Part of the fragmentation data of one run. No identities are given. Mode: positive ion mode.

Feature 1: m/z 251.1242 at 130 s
s, above 25% of base peak: 251.124
m, 5-25%: 86.097 110.066 112.085 114.069 115.054 119.085 131.015 132.102 135.056 140.071 141.062 149.054 150.119 161.076 163.128 176.047 177.098 179.048 190.059 194.078 195.101 198.090 205.047 211.118 233.089 240.112 241.047

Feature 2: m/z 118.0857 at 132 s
s, above 25% of base peak: 118.085
w, below 5%: 78.984

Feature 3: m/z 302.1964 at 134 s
s, above 25% of base peak: 302.197
m, 5-25%: 101.058 112.074 124.124 140.068 156.102 159.055 171.109 174.999 176.080 181.099 182.111 184.133 197.092 225.071 238.164 238.192 249.151 252.139 254.131 255.070 265.102 266.175 269.114 283.196 286.103 300.220 300.256

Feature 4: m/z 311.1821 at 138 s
s, above 25% of base peak: 152.056 311.184
m, 5-25%: 103.076 106.048 136.072 138.056 142.044 150.061 166.072 175.072 178.059 180.074 197.071 211.106 226.102 237.077 237.100 254.076 256.088 261.097 266.155 274.090 287.166 289.069 289.121 291.168 309.126 309.230

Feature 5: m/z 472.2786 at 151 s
s, above 25% of base peak: 206.117 472.279
m, 5-25%: 137.057 207.111 236.129 324.225 455.259 470.242
w, below 5%: 149.060 178.085 179.073 217.114 220.118 223.139 235.143 237.123 250.140 268.064 285.021 306.222 307.204 311.134 323.094 329.068 341.098 455.220 456.263 470.284

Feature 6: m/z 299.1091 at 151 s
s, above 25% of base peak: 297.168 299.105
m, 5-25%: 89.059 102.058 109.103 116.071 123.044 134.094 142.977 148.075 149.047 149.117 157.015 159.080 164.106 164.142 175.093 177.050 180.072 199.100 202.014 211.153 223.077 233.068 245.064 255.126 278.174 280.149

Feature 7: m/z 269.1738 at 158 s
s, above 25% of base peak: 135.079 233.149 251.163 258.087 269.170
m, 5-25%: 77.059 95.087 109.101 123.076 130.088 136.089 137.094 149.131 159.079 161.093 163.147 173.137 175.110 179.103 196.039 215.146 217.749 222.125 234.160 239.164 248.050 259.064 262.032

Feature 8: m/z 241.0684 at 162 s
s, above 25% of base peak: 119.087 120.083 121.061 123.077 127.052 134.093 138.088 147.044 152.020 156.063 159.063 176.058 181.047 185.057 189.093 194.037 194.092 194.135 199.054 208.091 209.029 223.109 224.139 225.147 226.095 229.098 231.072 232.117

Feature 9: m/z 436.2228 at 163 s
s, above 25% of base peak: 120.080 147.044 271.060 272.064 434.272 436.225
m, 5-25%: 137.063 139.046 146.043 148.033 223.087 236.134 265.079 273.070 276.205 277.156 291.071 292.204 344.221 347.138 348.124 350.153 370.184 418.164 419.192 420.113 434.162 434.207

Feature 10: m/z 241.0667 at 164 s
s, above 25% of base peak: 181.047 192.050 241.068
m, 5-25%: 105.067 112.038 117.070 119.160 128.016 131.971 132.102 136.077 147.120 161.109 165.057 168.079 173.097 175.106 177.088 191.115 198.049 198.133 218.136 220.128 224.110 224.161 229.098 235.144 238.054

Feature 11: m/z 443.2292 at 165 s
s, above 25% of base peak: 443.227
m, 5-25%: 114.101 131.127 215.135 216.112 225.091 425.213 441.226 441.251
w, below 5%: 86.091 155.087 198.117 229.141 267.072 267.098 268.106 271.119 285.105 334.158 357.186 385.190 405.189 424.161 425.174 426.143 426.237 441.170 441.300

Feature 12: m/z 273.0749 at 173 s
s, above 25% of base peak: 123.045 179.033 273.075
m, 5-25%: 85.065 95.048 107.050 126.090 139.109 141.063 151.034 152.024 153.020 163.027 164.040 169.063 184.110 192.132 196.029 196.084 199.146 201.040 205.037 226.155 227.124 233.075 240.130 249.109 252.089

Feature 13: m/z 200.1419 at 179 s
s, above 25% of base peak: 170.095 200.141
m, 5-25%: 89.940 100.942 107.047 114.969 123.082 131.052 155.973 156.138 158.964 176.966 177.954 198.017

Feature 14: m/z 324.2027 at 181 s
s, above 25% of base peak: 113.059 307.170
m, 5-25%: 86.095 132.100 322.201
w, below 5%: 188.068 191.103 271.157 278.215 291.140 293.131 304.104 304.203 306.204 322.086 322.135

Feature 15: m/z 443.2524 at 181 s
s, above 25% of base peak: 206.115 443.254
m, 5-25%: 90.065 116.107 127.912 128.095 130.121 136.076 213.042 231.110 251.141 260.863 271.052 277.190 278.138 278.177 285.176 295.202 298.144 359.169 380.215 384.163 405.197 424.249 440.291 441.178 441.212 441.235

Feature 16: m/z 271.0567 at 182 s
s, above 25% of base peak: 271.061
m, 5-25%: 86.059 139.037 153.023 161.099 163.084 166.087 168.052 169.060 170.063 185.016 185.057 185.094 197.061 198.131 200.089 201.115 215.070 216.119 219.127 235.133 241.842 246.254 248.143 250.073 258.055 269.069 269.125

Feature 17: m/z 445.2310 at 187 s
s, above 25% of base peak: 137.057 250.143 445.226
m, 5-25%: 109.033 119.084 130.066 135.067 165.055 172.113 181.050 185.095 187.091 200.105 201.120 203.105 228.105 235.133 241.125 267.169 268.151 314.201 329.654 339.048 405.187 417.291 442.194 443.189 443.257

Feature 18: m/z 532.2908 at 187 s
s, above 25% of base peak: 293.223 325.248 335.236 336.230 460.259 478.262 479.269 496.274 514.284
m, 5-25%: 131.084 153.078 159.082 165.067 175.116 199.145 208.064 209.137 210.082 211.151 214.134 229.149 249.156 270.198 353.246 497.289 502.954 529.224 530.179

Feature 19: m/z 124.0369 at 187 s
s, above 25% of base peak: 124.039
m, 5-25%: 107.072

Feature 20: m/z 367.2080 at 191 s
s, above 25% of base peak: 285.184 303.192 365.165 367.213
m, 5-25%: 113.060 121.088 159.120 192.132 218.067 219.121 237.074 269.081 275.186 295.201 305.083 311.205 312.199 331.187 332.185 333.181 337.206 346.115 346.211 347.088 347.222 349.197 365.138 365.270

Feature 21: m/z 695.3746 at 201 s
s, above 25% of base peak: 217.134 245.127 344.193 461.276 695.367
m, 5-25%: 167.072 177.056 202.049 207.114 219.034 219.140 253.091 262.146 318.094 332.149 351.203 372.125 383.202 384.199 462.290 479.223 479.301 550.299 578.298 614.260 681.234 693.324 693.359

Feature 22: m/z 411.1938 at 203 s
s, above 25% of base peak: 177.055 235.058 291.119 375.178
m, 5-25%: 117.033 120.086 130.066 139.037 145.023 146.031 147.049 165.060 181.007 203.135 234.168 235.147 256.093 265.155 269.196 275.130 292.127 309.137 334.161 373.237 409.177 409.213 409.244 411.189

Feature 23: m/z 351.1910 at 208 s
s, above 25% of base peak: 164.069 182.081
m, 5-25%: 124.074 136.074 165.074 183.081 315.197 333.198
w, below 5%: 95.086 177.054 195.114 215.177 295.224 297.178 342.212

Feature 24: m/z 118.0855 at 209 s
s, above 25% of base peak: 118.085
m, 5-25%: 118.063 118.123

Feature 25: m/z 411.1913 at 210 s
s, above 25% of base peak: 145.027 147.043 177.054 235.144 411.193
m, 5-25%: 149.060 178.054 265.150 291.124 293.146 409.213 409.272
w, below 5%: 117.033 119.087 137.059 145.102 189.087 195.118 235.057 236.147 290.115 303.180 343.094 373.194 375.176 391.173 404.190 409.252

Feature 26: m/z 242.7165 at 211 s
s, above 25% of base peak: 81.068 93.070 112.076 121.103 147.115 149.035 157.074 161.093 161.129 162.142 163.149 175.110 185.074 190.037 199.168 204.076 209.157 211.085 213.164 214.076 218.038 219.081 221.162 222.182 232.161 233.067 234.201 236.199

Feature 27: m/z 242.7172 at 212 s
s, above 25% of base peak: 81.070 95.077 109.102 112.050 114.088 123.077 126.064 157.100 161.134 162.138 172.132 173.021 182.153 192.148 196.173 211.150 213.039 214.070 215.068 219.151 225.083 227.063 227.090 233.190 234.188 234.217 236.210 241.122

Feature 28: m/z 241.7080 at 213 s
s, above 25% of base peak: 147.118 233.195 234.201
m, 5-25%: 81.066 95.083 99.045 107.088 112.072 119.086 127.115 141.066 145.102 146.167 166.141 178.135 178.813 185.135 187.155 192.156 199.150 201.170 203.140 209.133 239.180 240.127

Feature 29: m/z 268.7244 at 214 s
s, above 25% of base peak: 233.194 242.209
m, 5-25%: 112.074 121.098 147.118 179.148 251.217
w, below 5%: 93.071 107.084 114.091 129.068 133.100 143.085 159.115 170.140 172.146 178.141 183.111 186.153 192.154 198.154 199.148 200.155 205.166 225.160 234.184 234.198 255.206

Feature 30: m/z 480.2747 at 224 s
s, above 25% of base peak: 126.017 159.112 462.268 477.275 477.385 480.281
m, 5-25%: 121.064 124.146 125.097 135.076 157.105 199.153 201.099 210.138 239.175 245.134 255.172 302.147 332.077 354.181 411.247 441.411 459.248 460.276 477.211 478.214 478.287 478.367

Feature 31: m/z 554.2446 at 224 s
s, above 25% of base peak: 87.044 129.103 161.077 197.031 228.130 233.154 246.112 247.165 254.112 273.095 287.098 335.233 353.103 500.216 500.254 509.355 519.180 520.321 526.515 533.286 536.240 537.231 538.022 544.240 551.267 551.460 552.187 552.236

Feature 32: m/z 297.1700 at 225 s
s, above 25% of base peak: 83.084 107.050 124.096 126.092 153.016 166.084 182.963 184.081 187.079 193.057 206.116 237.090 241.110 247.165 248.114 256.078 264.099 264.174 278.213 279.088 285.162 287.166 297.168
m, 5-25%: 124.072 125.095 171.110 182.993 258.087

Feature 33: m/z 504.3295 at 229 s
s, above 25% of base peak: 147.114 173.131 205.120 469.295 502.351 504.329
m, 5-25%: 107.050 109.067 121.068 149.100 175.113 187.139 191.104 203.141 207.152 246.143 263.995 279.174 309.166 358.208 381.302 404.197 426.307 483.573 501.251 502.140 502.229 502.261

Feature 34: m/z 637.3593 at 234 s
s, above 25% of base peak: 344.167 348.204 466.236 467.246 468.255 500.208 522.224 536.236 537.227 591.307 637.358
m, 5-25%: 163.811 183.103 197.124 205.068 257.164 299.135 309.901 343.149 359.157 380.184 453.219 468.212 554.244 592.304 595.325 620.298 634.271

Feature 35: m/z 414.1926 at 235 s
s, above 25% of base peak: 126.023 151.073 191.108 414.194
m, 5-25%: 128.072 132.103 135.115 136.978 152.077 163.106 170.094 183.104 184.058 215.105 264.122 265.185 276.121 286.170 322.183 337.668 357.678 385.237 388.250 393.050 397.228 399.323 408.974 412.249

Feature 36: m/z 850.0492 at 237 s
s, above 25% of base peak: 808.004 850.047
m, 5-25%: 462.262 675.979 808.999
w, below 5%: 234.962 297.162 312.161 312.214 328.967 359.948 370.979 395.081 423.201 423.267 494.208 496.309 517.229 518.291 541.336 583.974 635.971 676.995 695.984 795.719 812.040 831.562 847.122

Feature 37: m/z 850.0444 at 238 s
s, above 25% of base peak: 807.999 850.045
m, 5-25%: 175.987 199.109 209.088 212.915 227.142 655.367 675.988 693.979 807.889 809.004 809.998 846.423
w, below 5%: 126.026 232.062 233.031 319.919 353.243 366.869 473.321 475.704 478.258 513.187 537.206 686.930 706.829 847.413

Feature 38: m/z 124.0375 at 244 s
s, above 25% of base peak: 78.035 90.949 96.044 97.102 115.143

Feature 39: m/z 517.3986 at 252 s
s, above 25% of base peak: 517.399
m, 5-25%: 227.142 319.237 337.251 389.172 394.313 430.333 431.337 448.343 462.272 463.271 464.286 480.277 515.331
w, below 5%: 126.024 142.025 161.132 213.158 253.190 293.223 412.321 478.280 478.301 481.282 482.286 498.290 499.300 515.265

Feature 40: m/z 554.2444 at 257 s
s, above 25% of base peak: 552.367 554.248
m, 5-25%: 149.093 173.082 211.148 264.017 284.201 301.108 431.211 435.319 455.317 473.324 500.211 507.259 508.609 511.317 515.304 535.262 536.235 536.289 536.329 538.269 551.281 551.320 551.363 551.398 552.237 552.296

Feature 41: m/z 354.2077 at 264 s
s, above 25% of base peak: 354.206
m, 5-25%: 93.070 107.087 119.084 121.064 165.052 189.056 195.111 204.078 212.080 214.220 229.993 248.781 254.136 266.198 273.979 279.074 282.105 294.186 309.176 310.126 310.225 320.220 324.175 334.168 335.746 337.246 352.219

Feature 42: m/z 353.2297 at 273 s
s, above 25% of base peak: 353.229
m, 5-25%: 121.092 128.052 143.082 149.043 161.065 216.140 250.068 254.025 261.146 266.152 287.143 293.209 295.189 299.202 303.159 320.152 321.654 327.114 343.684 344.217 351.184
w, below 5%: 165.050 173.133 211.083 232.144 239.179 317.043

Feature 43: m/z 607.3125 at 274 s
s, above 25% of base peak: 299.141 346.190 464.216 465.222 589.304 590.299 607.315
m, 5-25%: 98.059 150.092 185.134 187.147 193.217 219.166 271.143 273.134 289.156 301.161 332.175 333.187 406.199 421.239 447.214 456.332 480.215 588.287 591.310 604.331 605.285

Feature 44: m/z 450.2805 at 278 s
s, above 25% of base peak: 423.263 423.764
m, 5-25%: 129.141 157.102 159.112 307.058 394.300 396.326 424.268 432.262 432.771 448.301
w, below 5%: 133.095 136.120 143.082 160.114 187.151 221.057 227.146 233.195 267.068 399.314 413.308 423.161 424.777 431.327 447.332 448.149

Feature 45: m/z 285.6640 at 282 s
s, above 25% of base peak: 215.117 224.123 233.130 242.134 251.139 260.144 263.148 272.155
m, 5-25%: 81.073 119.084 144.061 147.118 159.118 163.080 179.085 184.094 187.040 196.094 197.111 203.060 206.117 207.114 209.114 251.090 261.146 262.836 274.159 283.118

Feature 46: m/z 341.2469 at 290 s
s, above 25% of base peak: 83.088 305.148 328.164 341.249
m, 5-25%: 90.032 116.068 135.034 139.104 146.055 149.133 161.050 179.104 198.064 199.062 225.164 238.130 247.103 252.185 273.192 281.230 283.177 293.146 303.312 311.026 316.664 317.154 320.154 339.263

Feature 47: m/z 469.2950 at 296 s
s, above 25% of base peak: 446.278 446.781 447.241
m, 5-25%: 355.260 373.270 391.282 411.221 419.263 429.232 431.279 437.275 437.776 448.244 448.779 449.286 457.782 458.291 465.257
w, below 5%: 119.085 147.114 161.136 173.129 213.161 337.256 356.265 410.256 428.268 430.231

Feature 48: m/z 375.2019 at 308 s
s, above 25% of base peak: 113.059
m, 5-25%: 114.062 355.264 356.268 373.277

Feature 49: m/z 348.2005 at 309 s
s, above 25% of base peak: 113.058
m, 5-25%: 92.983 111.077 131.089 133.102 151.077 154.933 159.082 177.058 177.134 178.059 181.048 199.090 207.932 212.095 233.104 244.055 267.209 290.099 293.695 301.195 314.168 318.216 319.184 326.123 346.191 346.228 346.397

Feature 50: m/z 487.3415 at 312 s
s, above 25% of base peak: 119.081 159.116 173.130 185.130 187.147 189.160 191.178 199.148 201.160 213.163 215.184 233.153 425.309 441.336 443.343 451.283 453.333 469.326 471.316 471.341 487.335
m, 5-25%: 135.115 161.128 177.159 426.308 449.302 473.334 485.284

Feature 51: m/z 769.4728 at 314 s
s, above 25% of base peak: 133.048 177.055 233.197 409.356 421.350 439.352 440.371 457.322 457.364 458.367
m, 5-25%: 117.082 119.084 145.049 205.126 219.170 251.201 279.238 293.135 295.112 297.243 300.929 355.275 391.198 408.072 598.218 748.210 751.411 766.354

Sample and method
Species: Mus musculus
Mass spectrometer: maXis
Material: feces
Project: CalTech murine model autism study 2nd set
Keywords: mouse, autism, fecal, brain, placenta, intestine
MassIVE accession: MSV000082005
